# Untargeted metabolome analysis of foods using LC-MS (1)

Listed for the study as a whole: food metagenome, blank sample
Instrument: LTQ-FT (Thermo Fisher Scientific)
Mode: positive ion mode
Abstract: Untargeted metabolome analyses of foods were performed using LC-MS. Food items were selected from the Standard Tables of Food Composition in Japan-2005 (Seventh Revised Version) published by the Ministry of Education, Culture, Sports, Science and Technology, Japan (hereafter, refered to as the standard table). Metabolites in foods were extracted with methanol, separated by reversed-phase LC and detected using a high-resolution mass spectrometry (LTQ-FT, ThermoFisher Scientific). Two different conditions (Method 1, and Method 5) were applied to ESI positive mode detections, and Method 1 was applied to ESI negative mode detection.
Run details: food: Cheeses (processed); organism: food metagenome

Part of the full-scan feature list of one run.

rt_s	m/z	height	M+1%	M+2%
678	538.800	2.6e5	-	-
678	604.788	2.4e5	-	-
678	478.844	2.3e5	-	-
678	412.853	1.7e5	-	-
678	671.959	4.2e4	-	-
682	342.869	3.3e5	-	-
682	460.783	2.8e5	-	-
682	470.811	2.2e5	-	-
682	402.824	2.0e5	-	-
682	344.866	2.0e5	-	-
686	216.923	3.2e5	-	-
686	334.837	2.7e5	-	-
686	332.840	2.7e5	-	-
686	274.881	2.5e5	-	-
686	458.786	1.9e5	-	-
686	526.773	1.9e5	-	-
691	563.832	8.4e4	-	-
691	560.318	7.5e4	-	-
695	562.950	1.7e5	-	-
695	614.738	1.7e5	-	-
695	517.715	1.6e5	-	-
695	612.643	1.4e5	-	-
695	561.194	1.1e5	-	-
695	959.669	1.1e5	-	-
695	1125.860	8.6e4	-	-
699	280.092	4.4e5	-	-
699	768.449	4.4e5	114	-
699	964.824	1.2e5	-	-
703	365.105	9.2e5	-	-
703	203.052	4.9e5	-	-
703	372.087	4.8e5	-	-
703	552.076	2.6e5	-	-
703	258.110	2.2e5	-	-
703	244.079	2.2e5	-	-
703	499.032	1.8e5	-	-
703	574.135	1.8e5	-	-
703	534.141	1.8e5	-	-
703	383.041	1.6e5	-	-
703	563.104	1.6e5	-	-
703	541.123	1.5e5	-	-
703	707.222	1.3e5	-	-
703	148.060	1.3e5	-	-
703	394.069	1.1e5	-	-
703	261.011	8.3e4	-	-
706	383.116	5.6e5	12	-
706	490.177	2.1e5	-	-
706	746.442	1.4e5	-	-
706	501.029	1.0e5	-	-
706	552.153	2.1e4	-	-
709	469.201	4.6e5	20	-
709	491.182	1.2e5	-	-
709	323.011	9.7e4	-	-
709	485.062	3.7e4	-	-
713	447.220	6.5e5	21	-
713	269.160	5.6e4	-	-
717	554.304	1.0e5	-	-
717	279.047	4.6e4	-	-
722	832.968	4.9e5	88	-
722	817.477	3.7e5	-	-
722	555.649	3.2e5	99	-
722	843.960	1.8e5	97	-
722	782.415	1.6e5	-	-
727	641.872	6.1e5	68	-
727	652.863	2.3e5	-	-
727	428.250	1.3e5	73	-
727	690.860	8.6e4	-	-
727	249.108	6.5e4	-	-
732	244.092	1.1e5	-	-
732	277.103	5.8e4	-	-
737	364.134	2.8e5	15	-
737	411.223	2.5e5	-	-
737	633.283	1.6e5	-	-
737	232.129	1.4e5	-	-
737	386.116	1.2e5	-	-
737	655.265	7.2e4	-	-
737	539.282	6.6e4	-	-
737	967.420	2.4e4	-	-
741	288.203	3.5e5	-	-
741	670.280	1.9e5	-	-
741	405.282	1.2e5	-	-
741	348.070	1.0e5	-	-
741	231.134	7.8e4	-	-
741	228.098	4.2e4	-	-
741	370.052	2.0e4	-	-
741	841.118	1.7e4	-	-
745	402.245	5.2e5	19	-
745	501.230	1.6e5	24	-
745	373.171	1.5e5	-	-
745	424.227	1.1e5	-	-
745	337.160	5.8e4	-	-
745	700.216	4.9e4	-	-
745	520.331	2.3e4	-	-
750	446.242	3.4e5	23	-
750	244.079	6.5e4	-	-
750	465.168	6.3e4	-	-
750	535.254	5.8e4	-	-
750	397.219	5.0e4	-	-
750	222.097	2.8e4	-	-
750	602.352	1.9e4	-	-
755	374.149	2.5e5	-	-
